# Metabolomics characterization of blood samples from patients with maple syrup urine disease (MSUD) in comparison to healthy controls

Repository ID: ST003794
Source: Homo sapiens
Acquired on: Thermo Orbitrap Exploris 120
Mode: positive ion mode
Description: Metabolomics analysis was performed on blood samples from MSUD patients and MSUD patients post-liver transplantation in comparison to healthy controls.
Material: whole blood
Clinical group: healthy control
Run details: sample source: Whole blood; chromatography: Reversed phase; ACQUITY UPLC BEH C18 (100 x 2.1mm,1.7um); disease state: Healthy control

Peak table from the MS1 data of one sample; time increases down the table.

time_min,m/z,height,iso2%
2.01,412.327,1.0e5,-
2.01,89.008,1.0e5,-
2.02,347.106,1.2e5,-
2.02,333.242,1.2e5,-
2.02,193.122,1.2e5,-
2.02,343.110,7.1e5,-
2.02,345.111,2.7e5,-
2.02,490.291,2.4e5,-
2.02,399.358,1.2e5,-
2.02,370.071,1.1e5,-
2.02,405.159,9.5e4,-
2.02,223.988,1.1e6,-
2.02,130.533,1.0e6,-
2.02,99.014,6.2e5,-
2.02,450.217,3.7e5,-
2.02,386.209,3.1e5,-
2.02,88.509,2.8e5,-
2.02,120.015,2.7e5,-
2.02,281.248,2.4e5,-
2.02,90.008,2.4e5,-
2.02,112.520,2.2e5,-
2.02,384.274,2.1e5,-
2.02,200.972,1.9e5,-
2.02,290.610,1.7e5,-
2.02,170.096,1.6e5,-
2.02,412.215,1.5e5,-
2.02,328.915,1.4e5,-
2.02,139.963,1.4e5,-
2.02,407.138,1.0e5,-
2.02,391.164,1.0e5,-
2.02,456.353,9.8e4,-
2.03,568.340,1.3e6,7
2.03,526.293,1.0e6,-
2.03,414.240,9.1e5,-
2.03,159.969,6.9e5,-
2.03,118.528,4.6e5,-
2.03,299.258,3.1e5,-
2.03,420.764,2.7e5,-
2.03,227.124,1.8e5,-
2.03,389.230,1.8e5,-
2.03,116.524,1.6e5,-
2.03,370.295,1.3e5,-
2.03,103.050,1.3e5,-
2.03,165.991,1.2e5,-
2.03,428.337,1.1e5,-
2.03,174.953,1.0e5,-
2.03,287.889,1.6e5,-
2.03,422.186,1.5e5,-
2.03,427.236,1.3e5,-
2.03,87.004,1.2e5,-
2.03,181.988,1.1e5,-
2.03,410.290,9.9e4,-
2.03,384.311,9.8e4,-
2.04,110.521,5.1e5,-
2.04,412.306,2.9e5,-
2.04,407.756,2.5e5,-
2.04,382.272,2.0e5,-
2.04,590.322,1.9e5,-
2.04,606.296,1.5e5,-
2.04,356.316,1.5e5,-
2.04,114.017,1.2e5,-
2.04,452.214,1.1e5,-
2.04,206.611,1.1e5,-
2.04,354.932,9.8e4,-
2.04,255.232,9.6e4,-
2.04,495.328,5.6e5,-
2.04,205.017,5.5e5,-
2.04,418.748,3.1e5,-
2.04,163.991,2.5e5,-
2.04,441.189,2.0e5,-
2.04,155.994,1.8e5,-
2.04,209.013,1.3e5,-
2.04,131.035,1.3e5,-
2.04,102.034,1.1e5,-
2.04,184.002,1.0e5,-
2.04,548.275,1.0e5,-
2.05,131.534,9.4e5,-
2.05,399.764,3.8e5,-
2.05,90.008,2.7e5,-
2.05,77.999,2.5e5,-
2.05,372.311,2.1e5,-
2.05,311.633,2.0e5,-
2.05,540.499,1.6e5,-
2.05,209.946,1.5e5,-
2.05,421.265,1.5e5,-
2.05,344.280,1.5e5,-
2.05,236.168,1.4e5,-
2.05,132.077,1.3e5,-
2.05,132.035,1.2e5,-
2.05,209.154,5.0e5,-
2.05,207.018,3.5e5,-
2.05,406.748,2.7e5,-
2.05,274.625,2.3e5,-
2.06,299.633,1.0e6,-
2.06,278.610,6.2e5,-
2.06,343.286,4.6e5,-
2.06,414.228,3.8e5,-
2.06,180.990,3.7e5,-
2.06,516.306,2.8e5,-
2.06,540.249,2.4e5,-
2.06,342.300,2.3e5,-
2.06,152.995,2.0e5,-
2.06,297.242,1.9e5,-
2.06,532.280,1.7e5,-
2.06,512.335,1.6e5,-
2.06,224.989,1.4e5,-
2.06,400.342,1.3e5,-
2.06,430.259,1.1e5,-
2.06,419.183,9.5e4,-
2.06,566.322,1.4e6,-
2.06,442.259,1.1e6,23
2.06,582.296,8.6e5,-
2.06,524.275,4.4e5,-
2.06,279.232,2.1e5,-
2.06,138.995,1.9e5,-
2.06,352.291,1.7e5,-
2.06,556.212,1.4e5,-
2.06,548.291,1.0e5,-
2.06,196.017,9.8e4,-
2.06,183.988,3.8e5,-
2.06,435.157,2.3e5,-
2.06,370.332,1.9e5,-
2.06,419.250,1.6e5,-
2.06,524.200,1.2e5,-
2.06,598.260,1.0e5,-
2.06,197.154,1.0e5,-
2.06,791.563,1.0e5,-
2.06,673.528,9.6e4,-
2.06,646.474,9.5e4,-
2.06,455.254,9.4e4,-
2.07,120.026,1.1e5,-
2.07,291.618,9.6e4,-
2.07,570.356,3.7e5,-
2.07,141.983,2.4e5,-
2.07,538.276,1.8e5,-
2.07,658.221,1.1e5,-
2.08,337.595,1.8e5,-
2.08,602.393,9.8e4,-
2.08,680.429,9.5e4,-
2.08,547.300,7.9e5,-
2.08,528.309,5.5e5,-
2.08,574.259,4.6e5,-
2.08,288.633,3.1e5,-
2.08,286.635,3.0e5,-
2.08,602.448,2.3e5,-
2.08,610.309,2.0e5,-
2.08,620.265,1.8e5,-
2.08,559.802,1.6e5,-
2.08,188.979,1.5e5,-
2.08,289.631,1.4e5,-
2.08,130.086,1.3e5,-
2.08,666.414,1.1e5,-
2.08,858.584,1.0e5,-
2.09,267.172,9.8e5,-
2.09,578.393,5.5e5,-
2.09,104.107,3.1e5,-
2.09,235.169,2.9e5,-
2.09,266.610,2.4e5,-
2.09,226.012,2.2e5,-
2.09,143.959,1.6e5,-
2.09,667.422,1.2e5,-
2.09,236.222,1.1e5,-
2.09,161.970,1.1e5,-
2.09,142.991,1.1e5,-
2.09,470.369,3.3e5,-
2.09,312.230,3.2e5,-
2.09,678.415,1.5e5,-
2.09,824.557,1.5e5,-
2.09,626.284,1.1e5,-
2.09,381.110,1.1e5,-
2.10,139.988,5.9e5,-
2.10,308.146,2.9e5,-
2.10,426.343,2.9e5,-
2.10,642.247,2.7e5,-
2.10,514.395,2.6e5,-
2.10,560.294,2.0e5,-
2.10,289.237,1.3e5,-
2.10,366.321,1.2e5,-
2.10,163.075,1.1e5,-
2.10,410.348,9.9e4,-
2.10,307.267,2.6e5,-
2.10,382.316,2.6e5,-
2.10,219.195,2.3e5,-
2.10,338.290,2.1e5,-
2.10,500.275,2.0e5,-
2.11,378.243,9.7e4,-
2.11,482.324,6.9e5,-
2.11,365.136,2.2e5,-
2.11,322.295,1.9e5,-
2.11,277.237,1.5e5,-
2.11,294.264,1.4e5,-
2.11,515.367,9.9e4,-
2.11,306.264,1.4e6,-
2.11,334.295,3.1e5,-
2.11,300.290,9.9e4,-
2.11,228.008,9.7e4,-
2.11,299.219,9.7e4,-
2.12,186.981,9.6e5,-
2.12,388.212,1.8e5,-
2.12,471.340,1.2e5,-
2.12,493.353,1.1e5,-
2.12,449.327,1.6e5,-
2.13,421.233,4.2e5,-
2.13,140.996,2.4e5,-
2.13,472.340,1.2e5,-
2.13,799.545,9.9e4,-
2.13,547.359,4.2e5,-
2.13,83.060,3.5e5,-
2.13,437.207,2.6e5,-
2.13,128.118,2.6e5,-
2.13,584.312,1.1e5,-
2.14,406.280,1.9e5,-
2.14,457.304,1.5e5,-
2.14,282.279,3.2e5,-
2.14,179.143,9.5e4,-
2.14,396.311,9.5e4,-
2.15,546.356,1.4e6,-
2.15,279.159,2.9e5,-
2.15,99.014,1.8e5,-
2.15,504.308,1.3e5,-
2.15,345.348,1.2e5,-
2.15,508.340,1.2e5,-
2.15,149.023,1.1e5,-
2.15,825.561,1.0e5,-
2.15,704.516,9.5e4,-
2.15,139.123,2.8e5,-
2.15,660.490,1.5e5,-
2.15,800.581,1.2e5,-
2.16,616.463,2.2e5,-
2.16,88.112,1.4e6,-
2.16,572.437,2.7e5,-
2.16,185.989,1.4e5,-
2.17,484.385,3.4e5,-
2.17,321.166,3.3e5,-
2.17,528.411,3.0e5,-
2.18,353.139,9.7e4,-
2.19,336.311,3.4e5,-
2.19,291.253,2.0e5,-
2.19,394.259,1.5e5,-
2.19,247.167,5.8e5,-
2.19,425.215,3.6e5,-
2.19,396.332,3.5e5,-
2.19,448.291,3.5e5,-
2.19,440.358,3.1e5,-
2.19,308.280,2.5e5,-
2.19,335.279,1.2e5,-
2.20,352.306,2.8e5,-
2.20,313.235,1.6e5,-
2.20,357.261,1.1e5,-
2.20,522.373,1.3e5,-
2.20,401.287,1.2e5,-
2.20,544.387,1.1e5,-
2.20,169.145,9.6e4,-
2.20,500.361,1.6e5,-
2.20,111.522,1.4e5,-
2.20,572.371,9.7e4,-
2.21,478.348,1.9e5,-
2.21,774.565,3.1e5,-
2.21,384.347,1.0e5,-
2.21,610.372,1.0e5,-
2.22,530.325,1.6e5,-
2.22,456.837,1.2e5,-
2.22,111.522,1.2e5,-
2.22,87.092,6.8e5,-
2.22,83.061,5.4e5,-
2.22,128.118,5.1e5,-
2.22,111.092,2.8e5,-
2.22,151.097,1.0e5,-
2.22,99.014,9.8e4,-
2.23,434.322,1.6e5,-
2.23,478.850,1.0e5,-
2.23,456.335,2.5e5,-
2.23,175.034,2.0e5,-
2.23,466.316,1.3e5,-
2.24,530.348,3.4e5,-
2.24,718.536,1.3e5,-
2.24,762.559,1.0e5,-
2.24,674.505,1.8e5,-
2.25,442.353,1.2e5,-
2.25,83.061,8.1e5,-
2.25,99.056,5.9e5,-
2.25,87.092,5.9e5,-
2.25,659.288,5.1e5,10
2.25,128.118,3.8e5,-
2.25,111.092,3.2e5,-
2.25,675.262,2.2e5,-
2.25,502.374,1.9e5,-
2.25,75.819,1.9e5,-
2.25,113.108,1.8e5,-
2.25,710.395,1.6e5,-
2.25,546.400,1.2e5,-
2.25,72.704,1.1e5,-
2.25,680.348,1.1e5,-
2.25,125.071,1.1e5,-
2.25,550.629,1.0e5,-
2.25,123.079,1.0e5,-
2.26,378.321,9.2e5,-
2.26,637.306,7.3e5,7
2.26,542.427,4.3e5,-
2.26,695.359,3.9e5,-
2.26,586.453,3.7e5,-
2.26,406.353,3.3e5,-
2.26,630.479,2.6e5,-
2.26,458.348,2.3e5,-
2.26,414.321,1.3e5,-
2.26,499.348,1.2e5,-
2.26,463.131,1.1e5,-
2.27,498.400,4.2e5,-
2.27,531.274,2.4e5,-
2.28,576.332,1.2e6,7
2.28,454.374,3.0e5,-
2.28,569.230,1.6e5,-
2.28,350.326,3.3e5,-
2.28,548.301,3.2e5,-
2.28,410.348,3.1e5,-
2.28,366.321,2.4e5,-
2.28,554.393,1.7e5,-
2.28,305.269,1.7e5,-
2.28,327.251,1.5e5,-
2.28,371.277,1.1e5,-
2.29,452.337,1.8e5,-
2.29,618.247,1.5e5,-
2.29,589.327,1.2e5,-
2.29,529.884,1.2e5,-
2.29,349.295,1.1e5,-
2.29,545.341,2.9e5,-
2.29,322.295,1.9e5,-
2.29,580.361,1.4e5,-
2.29,507.871,1.2e5,-
2.29,586.309,2.1e5,-
2.29,551.395,1.1e5,-
2.29,407.279,9.9e4,-
2.30,450.322,6.2e5,-
2.30,463.343,2.6e5,-
2.30,427.245,2.3e5,-
2.30,422.290,1.7e5,-
2.30,529.382,1.7e5,-
2.30,616.359,1.4e5,-
2.30,405.263,1.1e5,-
2.30,594.377,5.8e5,7
2.30,485.356,2.1e5,-
2.30,507.369,1.6e5,-
2.31,99.014,1.4e5,-
2.32,524.361,2.0e5,-
2.32,441.329,1.6e5,-
2.32,776.575,1.3e5,-
2.32,429.261,9.7e4,-
2.32,296.146,2.7e5,-
2.32,180.990,1.8e5,-
2.32,111.522,1.3e5,-
2.32,288.641,1.2e5,-
2.32,97.515,1.1e5,-
2.32,130.522,1.1e5,-
2.33,109.023,3.5e5,-
2.33,689.524,1.6e5,-
2.33,132.531,1.5e5,-
2.33,89.507,1.2e6,-
2.33,139.988,4.4e5,-
2.33,113.964,3.5e5,-
2.33,99.014,1.5e5,-
2.33,195.993,1.4e5,-
2.33,624.442,1.2e5,-
2.33,282.910,1.2e5,-
2.34,644.495,6.9e5,8
2.34,99.512,2.6e5,-
2.34,205.017,1.9e5,-
2.34,141.983,1.7e5,-
2.34,584.473,1.6e5,-
2.34,621.397,1.3e5,-
2.34,596.265,1.2e5,-
2.34,188.978,1.2e5,-
2.34,399.764,1.1e5,-
2.34,142.991,1.0e5,-
2.34,138.995,1.0e5,-
2.34,600.469,1.5e6,6
2.34,154.990,1.1e6,-
2.34,141.959,9.9e5,-
2.34,110.522,5.9e5,-
2.34,688.521,4.2e5,-
2.34,130.533,2.7e5,-
2.34,535.299,2.7e5,-
2.34,140.996,2.3e5,-
2.34,226.012,1.8e5,-
2.34,406.748,1.6e5,-
2.34,207.017,1.3e5,-
2.34,316.660,1.3e5,-
2.34,209.946,1.2e5,-
2.34,840.623,1.1e5,-
2.34,131.534,4.1e5,-
2.34,517.371,3.8e5,-
2.34,159.969,3.6e5,-
2.34,83.060,3.0e5,-
2.34,87.092,2.8e5,-
2.34,128.118,2.4e5,-
2.34,418.748,1.6e5,-
2.34,636.388,1.4e5,-
2.34,454.293,1.4e5,-
2.35,473.345,5.9e5,-
2.35,540.447,3.3e5,-
2.35,561.397,2.3e5,-
